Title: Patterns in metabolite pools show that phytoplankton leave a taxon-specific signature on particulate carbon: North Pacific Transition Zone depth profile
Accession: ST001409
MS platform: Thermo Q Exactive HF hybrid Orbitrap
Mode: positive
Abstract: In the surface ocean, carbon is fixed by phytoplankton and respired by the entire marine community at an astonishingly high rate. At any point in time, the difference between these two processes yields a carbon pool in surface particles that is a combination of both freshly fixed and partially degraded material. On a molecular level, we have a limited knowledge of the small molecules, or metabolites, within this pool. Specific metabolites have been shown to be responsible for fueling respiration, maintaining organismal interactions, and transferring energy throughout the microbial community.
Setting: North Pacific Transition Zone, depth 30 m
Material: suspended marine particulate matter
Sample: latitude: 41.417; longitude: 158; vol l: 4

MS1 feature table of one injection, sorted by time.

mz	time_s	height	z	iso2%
290.082	472	6.8e4	-	-
227.527	472	6.4e4	-	-
89.035	472	4.9e4	-	-
187.004	472	4.6e4	-	-
166.050	473	6.1e4	-	-
147.977	473	5.0e4	-	-
163.013	474	1.4e5	-	-
258.145	474	8.7e4	-	-
154.098	474	8.4e4	-	-
244.111	474	7.1e4	-	-
300.121	474	6.8e4	-	-
123.021	475	4.4e5	-	-
128.082	475	2.3e5	-	-
236.916	475	1.8e5	-	-
257.150	475	1.5e5	-	-
151.098	475	1.3e5	-	-
100.113	475	1.2e5	-	-
154.026	475	1.0e5	-	-
339.345	475	9.6e4	-	-
301.166	475	8.8e4	-	-
182.058	475	7.8e4	-	-
391.284	475	7.4e4	-	-
157.170	475	6.5e4	-	-
188.128	475	6.4e4	-	-
385.197	475	6.3e4	-	-
182.093	475	5.0e4	-	-
218.139	476	2.5e5	-	-
103.087	476	1.3e5	-	-
168.113	476	1.1e5	-	-
181.097	476	6.5e4	-	-
100.076	477	2.1e5	-	-
291.070	477	1.5e5	-	-
203.021	477	8.6e4	-	-
195.113	477	8.0e4	-	-
132.077	477	6.4e4	-	-
281.888	477	5.7e4	-	-
245.150	477	4.8e4	-	-
113.000	478	4.0e5	-	-
146.081	478	3.7e5	-	-
92.050	478	1.4e5	-	-
